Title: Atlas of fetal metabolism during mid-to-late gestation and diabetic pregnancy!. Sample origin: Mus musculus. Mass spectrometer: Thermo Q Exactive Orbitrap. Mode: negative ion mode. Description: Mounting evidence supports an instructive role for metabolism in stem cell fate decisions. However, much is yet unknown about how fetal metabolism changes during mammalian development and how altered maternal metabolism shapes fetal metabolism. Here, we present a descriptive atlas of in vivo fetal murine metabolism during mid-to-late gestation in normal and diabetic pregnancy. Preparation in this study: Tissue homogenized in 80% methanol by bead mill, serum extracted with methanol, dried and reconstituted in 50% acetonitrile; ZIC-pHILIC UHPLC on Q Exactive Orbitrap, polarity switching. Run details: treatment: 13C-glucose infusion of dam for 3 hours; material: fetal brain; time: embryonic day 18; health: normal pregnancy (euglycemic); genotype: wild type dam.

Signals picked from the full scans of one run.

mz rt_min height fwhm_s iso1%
279.0762 7.23 7.4e4 12 -
892.2578 7.23 6.8e4 15 -
294.0280 7.23 6.5e4 18 -
277.0583 7.28 1.6e5 41 -
249.0619 7.28 1.4e5 22 -
334.0441 7.28 1.4e5 22 -
325.1246 7.28 9.8e4 19 -
182.8990 7.28 9.7e4 83 -
767.2431 7.28 8.2e4 15 -
89.0360 7.28 8.1e4 22 -
128.0062 7.28 8.0e4 25 -
402.1635 7.28 5.3e4 19 -
166.0213 7.28 5.0e4 162 -
307.1139 7.28 4.2e4 12 -
880.1479 7.33 1.6e5 25 -
362.0769 7.33 1.5e5 16 -
88.0414 7.33 1.4e5 22 -
130.0447 7.33 1.3e5 19 -
88.0299 7.33 1.3e5 22 -
369.0930 7.33 1.2e5 22 -
886.2028 7.33 1.2e5 28 -
106.9793 7.33 1.1e5 19 -
638.1709 7.33 6.9e4 15 -
145.0493 7.33 6.0e4 55 -
253.0130 7.33 5.7e4 19 -
236.0040 7.33 4.9e4 31 -
102.0368 7.33 4.5e4 348 -
882.1468 7.33 4.4e4 19 -
337.0884 7.38 1.8e5 22 -
167.9961 7.38 1.6e5 25 -
125.9645 7.38 1.5e5 22 -
88.0419 7.38 1.5e5 25 -
319.0776 7.38 1.3e5 25 -
248.9774 7.38 1.3e5 22 -
276.1306 7.38 1.2e5 22 -
149.9853 7.38 1.1e5 19 -
278.9978 7.38 1.0e5 43 -
228.0804 7.38 1.0e5 25 -
207.9888 7.38 8.0e4 31 -
125.9864 7.38 7.8e4 25 -
304.0783 7.38 6.9e4 19 -
254.0333 7.38 6.9e4 34 -
751.0756 7.38 6.7e4 25 -
88.0272 7.38 6.6e4 12 -
145.0357 7.38 6.5e4 13 -
88.0488 7.38 6.5e4 28 -
681.1369 7.38 5.8e4 19 -
423.0942 7.38 5.8e4 19 -
173.9545 7.38 5.8e4 34 -
432.1280 7.38 3.6e4 22 -
71.0124 7.44 1.8e5 80 -
145.0658 7.44 1.7e5 22 -
550.0670 7.44 1.6e5 22 -
793.1692 7.44 1.1e5 22 -
874.0926 7.44 9.0e4 25 -
133.0508 7.44 8.5e4 231 -
912.1287 7.44 8.1e4 16 -
73.5673 7.44 7.7e4 22 -
130.0133 7.44 6.2e4 37 -
93.9713 7.44 4.8e4 16 -
373.0871 7.44 4.7e4 28 -
521.0317 7.44 4.1e4 25 -
102.0263 7.44 3.5e4 31 -
425.0531 7.49 1.8e5 19 -
128.0532 7.49 1.7e5 25 -
150.0773 7.49 9.7e4 19 -
83.0124 7.49 8.2e4 40 -
292.0579 7.49 7.9e4 22 -
808.1695 7.49 7.1e4 12 -
180.0654 7.49 4.4e4 28 -
300.0958 7.49 3.5e4 16 -
121.0394 7.54 1.4e5 34 -
766.1061 7.54 1.3e5 19 -
129.0565 7.54 1.3e5 25 -
365.1342 7.54 1.2e5 22 -
167.0422 7.54 1.2e5 25 -
130.0405 7.54 1.1e5 22 -
522.0865 7.54 9.5e4 16 -
382.0619 7.54 9.1e4 40 -
254.6971 7.54 7.9e4 19 -
85.9991 7.54 5.9e4 16 -
299.9839 7.54 4.4e4 25 -
87.7643 7.54 3.0e4 12 -
382.5494 7.59 1.8e5 22 -
145.0806 7.59 1.5e5 22 -
129.0372 7.59 1.3e5 25 -
125.0341 7.59 1.0e5 25 -
322.0206 7.59 1.0e5 19 -
253.0015 7.59 1.0e5 37 -
201.0198 7.59 9.5e4 25 -
182.9707 7.59 8.4e4 71 -
350.9861 7.59 5.7e4 12 -
278.0011 7.59 3.6e4 15 -
145.0428 7.64 1.7e5 19 -
175.0382 7.64 1.5e5 25 -
302.0993 7.64 6.3e4 58 -
220.0727 7.64 4.5e4 12 -
91.0386 7.64 4.1e4 27 -
321.1297 7.64 3.8e4 18 -
321.0453 7.64 3.7e4 15 -
444.1707 7.70 1.2e5 24 -
378.0715 7.70 1.2e5 34 -
471.1039 7.70 8.8e4 18 -
196.0277 7.70 5.5e4 18 -
411.0740 7.70 4.4e4 12 -
437.0190 7.70 4.1e4 15 -
175.0073 7.75 1.6e5 28 -
556.1041 7.75 1.5e5 15 -
264.1084 7.75 1.3e5 24 -
218.0661 7.75 1.2e5 27 -
393.0474 7.75 1.1e5 25 -
238.0196 7.75 8.1e4 31 -
453.0720 7.75 6.7e4 15 -
129.5393 7.75 5.9e4 12 -
384.0490 7.75 3.3e4 25 -
353.0719 7.80 1.8e5 18 -
306.0574 7.80 1.7e5 15 -
305.9370 7.80 1.3e5 21 -
225.0984 7.80 1.3e5 21 -
306.2206 7.80 1.1e5 18 -
481.0997 7.80 1.1e5 15 -
263.0086 7.80 8.9e4 21 -
306.0612 7.80 7.7e4 15 -
153.5314 7.80 6.3e4 18 -
413.1550 7.80 5.0e4 34 -
355.0782 7.80 4.1e4 15 -
143.0447 7.80 4.1e4 12 -
593.1425 7.80 4.1e4 12 -
84.0441 7.80 3.8e4 30 -
324.0929 7.80 3.1e4 12 -
613.1588 7.85 1.8e5 15 -
324.0838 7.85 1.7e5 18 32
272.0883 7.85 1.5e5 21 -
165.0576 7.85 1.3e5 18 -
614.1566 7.85 1.3e5 15 -
214.1310 7.85 1.1e5 21 -
328.0576 7.85 1.0e5 21 -
166.0166 7.85 1.0e5 24 -
99.0437 7.85 8.9e4 21 -
328.1273 7.85 6.9e4 21 -
130.9995 7.85 6.3e4 15 -
76.5191 7.85 6.3e4 21 -
135.5395 7.85 5.8e4 21 -
278.0333 7.85 5.4e4 33 -
102.0821 7.85 4.7e4 18 -
335.0614 7.85 4.6e4 15 -
170.0450 7.85 4.5e4 15 -
102.0265 7.85 3.8e4 27 -
238.1077 7.85 3.3e4 15 -
147.0417 7.90 1.8e5 12 -
306.1365 7.90 1.6e5 27 -
307.1140 7.90 1.5e5 24 -
148.0447 7.90 1.2e5 21 -
429.1034 7.90 1.1e5 15 -
105.0646 7.90 1.1e5 27 -
182.9379 7.90 1.0e5 15 -
320.0614 7.90 1.0e5 18 -
271.0599 7.90 9.7e4 24 -
289.0697 7.90 8.8e4 21 -
146.9998 7.90 7.9e4 30 -
204.0504 7.90 6.4e4 15 -
358.0902 7.90 5.3e4 15 -
140.0104 7.90 5.2e4 21 -
157.0492 7.90 4.8e4 24 -
295.0931 7.90 3.6e4 15 -
146.0369 7.95 1.4e5 24 -
244.0192 7.95 1.1e5 18 -
544.1660 7.95 9.5e4 12 -
293.0985 7.95 9.1e4 15 -
96.9426 7.95 9.1e4 27 -
146.0316 7.95 8.9e4 21 -
146.0566 7.95 8.3e4 21 -
313.1280 7.95 7.5e4 15 -
146.0705 7.95 7.4e4 21 -
454.1256 7.95 6.9e4 18 -
148.0030 7.95 6.8e4 24 -
294.1014 7.95 6.3e4 15 -
423.0288 7.95 5.9e4 21 -
272.0636 7.95 4.7e4 12 -
115.0385 7.95 4.5e4 96 -
102.0660 7.95 4.5e4 21 -
215.0451 7.95 4.0e4 12 -
102.0434 7.95 3.9e4 21 -
149.0339 7.95 3.4e4 30 -
148.0266 7.95 3.3e4 15 -
93.0332 7.95 3.3e4 77 -
128.0180 7.95 2.5e4 18 -
244.1011 7.99 1.8e5 18 -
168.0268 7.99 1.8e5 27 -
96.9781 7.99 1.7e5 18 -
228.0632 7.99 1.5e5 21 -
146.0203 7.99 1.5e5 15 -
96.9935 7.99 1.3e5 18 -
244.0715 7.99 1.3e5 18 -
214.0823 7.99 1.3e5 21 -
244.0454 7.99 1.1e5 24 -
182.9907 7.99 1.1e5 80 -
659.2298 7.99 9.5e4 15 62
258.0378 7.99 8.9e4 15 -
96.9714 7.99 8.8e4 15 -
96.9594 7.99 8.6e4 9 -
478.1703 7.99 8.6e4 9 -
476.1632 7.99 8.3e4 18 -
315.0802 7.99 7.3e4 21 -
477.1668 7.99 7.0e4 12 -
245.0555 7.99 6.6e4 18 -
243.9544 7.99 6.3e4 27 -
295.1050 7.99 5.9e4 12 -
250.0926 7.99 5.7e4 18 -
247.0928 7.99 5.6e4 24 -
244.0057 7.99 4.5e4 12 -
96.9554 7.99 4.4e4 21 -
469.1246 7.99 4.3e4 15 -
357.1329 7.99 4.3e4 21 -
324.0565 7.99 3.3e4 27 -
294.0505 8.05 1.7e5 18 -
147.0952 8.05 1.7e5 15 -
154.0259 8.05 1.6e5 24 -
365.1236 8.05 1.5e5 18 -
146.0680 8.05 1.4e5 18 -
148.0998 8.05 1.3e5 27 -
183.0301 8.05 1.1e5 61 -
175.1040 8.05 1.1e5 27 -
98.9724 8.05 9.6e4 21 -
166.0281 8.05 8.7e4 21 -
226.0477 8.05 8.2e4 24 -
169.0299 8.05 6.8e4 27 -
170.0331 8.05 5.3e4 15 -
147.0714 8.05 5.2e4 15 -
316.0835 8.05 4.8e4 24 -
148.0746 8.05 4.8e4 15 -
72.0077 8.05 4.7e4 15 -
180.9511 8.05 4.3e4 33 -
283.0973 8.05 4.1e4 21 -
185.0270 8.05 4.0e4 58 -
184.9872 8.05 3.7e4 61 -
244.0153 8.10 1.5e5 12 -
174.0765 8.10 9.9e4 25 -
96.9804 8.10 7.8e4 15 -
267.0716 8.10 6.4e4 27 -
389.0958 8.10 5.8e4 21 -
397.1286 8.10 4.7e4 30 -
242.0790 8.10 4.4e4 18 -
317.0870 8.10 3.9e4 12 -
94.9688 8.10 2.7e4 43 -
482.1197 8.15 1.1e5 18 -
343.0901 8.15 1.1e5 21 -
96.9792 8.15 1.1e5 18 -
299.0547 8.15 9.2e4 21 -
343.0750 8.15 5.5e4 21 -
504.1586 8.15 4.7e4 12 -
382.0996 8.15 4.5e4 15 -
572.1606 8.15 4.3e4 12 -
174.0268 8.20 1.9e5 24 -
532.1535 8.20 1.7e5 15 -
131.9882 8.20 1.1e5 25 -
116.0451 8.20 1.1e5 18 -
71.0123 8.20 9.9e4 15 -
217.0820 8.20 6.2e4 18 -
664.1889 8.20 5.0e4 12 63
247.0384 8.20 4.2e4 15 -
293.1753 8.20 2.9e4 47 -
130.0330 8.20 2.6e4 15 -
100.0390 8.20 2.2e4 22 -
371.0698 8.25 1.5e5 12 -
174.1036 8.25 1.4e5 25 -
196.0213 8.25 1.4e5 22 -
490.1434 8.25 8.8e4 33 -
308.0620 8.25 5.3e4 27 -
301.0646 8.25 5.0e4 15 -
385.1278 8.25 4.5e4 18 -
321.0365 8.25 4.4e4 15 -
184.9324 8.25 3.7e4 61 -
302.0678 8.25 3.1e4 15 -
132.0687 8.30 1.8e5 18 -
329.0595 8.30 1.4e5 15 24
182.9553 8.30 8.8e4 49 -
529.1188 8.30 5.4e4 12 -
133.0728 8.30 3.8e4 18 -
236.0767 8.30 3.6e4 22 -
132.0496 8.30 3.6e4 15 -
95.0036 8.30 2.5e4 50 -
308.0980 8.30 2.4e4 12 -
132.0134 8.35 1.2e5 15 -
154.0109 8.35 1.2e5 19 16
132.0470 8.35 1.0e5 31 -
558.0625 8.35 9.7e4 22 -
287.0491 8.35 8.0e4 15 -
354.0717 8.35 7.6e4 12 -
478.0890 8.35 7.0e4 16 -
341.1080 8.35 6.9e4 31 -
368.0355 8.35 5.4e4 12 -
318.0588 8.35 4.3e4 12 -
296.0203 8.35 3.9e4 12 -
243.0979 8.35 3.7e4 16 -
142.0496 8.35 3.5e4 68 -
516.1549 8.35 3.5e4 12 -
343.1166 8.35 2.6e4 12 -
392.0956 8.35 2.5e4 18 -
274.1040 8.40 1.2e5 19 -
349.0639 8.40 1.1e5 16 -
248.9830 8.40 7.1e4 16 -
162.0218 8.40 6.9e4 22 -
190.9496 8.40 6.8e4 25 -
192.9870 8.40 6.6e4 16 -
206.0118 8.40 5.8e4 19 -
194.0114 8.40 5.0e4 13 -
162.0395 8.40 4.7e4 22 -
191.0088 8.40 4.4e4 13 -
208.0453 8.40 3.8e4 16 -
128.9789 8.40 3.4e4 31 -
74.9924 8.40 2.8e4 44 -
218.0299 8.40 2.4e4 13 -
304.0605 8.40 2.3e4 12 -
238.1076 8.40 2.3e4 38 -
276.1105 8.40 2.0e4 13 -
182.9355 8.46 1.1e5 77 -
182.9880 8.46 1.0e5 28 -
224.0225 8.46 1.0e5 19 -
366.0424 8.46 9.5e4 16 -
203.0662 8.46 8.9e4 25 -
390.9805 8.46 6.5e4 25 -
147.0751 8.46 5.8e4 31 -
409.0423 8.46 5.6e4 16 -
495.0411 8.46 5.3e4 16 -
372.9700 8.46 4.2e4 22 -
260.0228 8.46 3.8e4 19 -
225.0260 8.46 3.0e4 13 -
94.9545 8.46 2.4e4 50 -
362.0311 8.51 8.7e4 16 -
598.0340 8.51 7.8e4 13 -
427.0520 8.51 6.9e4 19 -
393.0938 8.51 5.8e4 13 -
191.0098 8.51 4.8e4 22 -
337.0406 8.51 4.2e4 25 -
144.0050 8.51 4.0e4 19 -
355.0513 8.51 3.6e4 19 -
191.0114 8.51 3.4e4 13 -
130.9973 8.51 3.4e4 47 -
210.1071 8.51 3.3e4 13 -
364.9841 8.51 2.9e4 31 -
425.0373 8.51 2.5e4 16 -
156.0654 8.51 1.6e4 22 -
612.0926 8.56 1.9e5 16 25
466.0004 8.56 1.7e5 19 25
232.0096 8.56 1.6e5 16 -
448.0031 8.56 1.5e5 16 -
303.5360 8.56 1.3e5 16 44
817.1094 8.56 1.1e5 13 -
628.0552 8.56 1.1e5 16 24
120.9794 8.56 1.0e5 19 -
503.9983 8.56 9.4e4 16 -
853.0502 8.56 9.0e4 13 -
316.0335 8.56 8.9e4 22 -
229.0822 8.56 8.9e4 25 -
290.9671 8.56 8.8e4 19 -
515.0540 8.56 7.9e4 16 -
313.0033 8.56 7.1e4 25 -
659.0387 8.56 7.0e4 13 -
533.0644 8.56 6.9e4 13 -
147.0085 8.56 6.4e4 22 -
212.5064 8.56 5.8e4 19 -
344.0380 8.56 5.4e4 16 -
517.1105 8.56 5.3e4 16 -
447.9897 8.56 5.0e4 16 -
319.0425 8.56 4.7e4 19 -
166.0132 8.56 4.7e4 28 -
534.0645 8.56 4.3e4 13 -
184.9668 8.56 4.3e4 22 -
431.0374 8.56 4.0e4 19 -
288.0051 8.56 3.8e4 13 -
158.9238 8.56 3.7e4 13 -
839.0913 8.56 3.5e4 13 -
294.9928 8.56 3.3e4 25 -
184.9514 8.56 2.8e4 19 -
399.0406 8.56 2.4e4 13 -
102.0627 8.56 2.1e4 41 -
182.9804 8.56 1.6e4 31 -
258.0378 8.61 1.4e5 22 -
115.0490 8.61 1.3e5 35 -
99.0073 8.61 1.2e5 50 -
193.0268 8.61 1.1e5 35 -
298.0230 8.61 1.1e5 22 -
146.9808 8.61 7.5e4 35 -
425.9911 8.61 6.5e4 19 -
400.0543 8.61 6.5e4 16 -
147.0227 8.61 5.4e4 19 -
147.0237 8.61 5.2e4 13 -
172.9568 8.61 3.8e4 35 -
382.9948 8.61 3.3e4 25 -
365.0516 8.61 3.2e4 19 -
191.9963 8.61 2.6e4 16 -
616.1481 8.61 2.6e4 13 -
117.0035 8.61 2.5e4 13 -
328.9802 8.61 2.4e4 13 -
246.9673 8.61 1.9e4 13 -
182.9468 8.61 1.9e4 22 -
120.0280 8.66 1.3e5 19 -
243.0268 8.66 1.3e5 22 -
567.0395 8.66 1.3e5 19 -
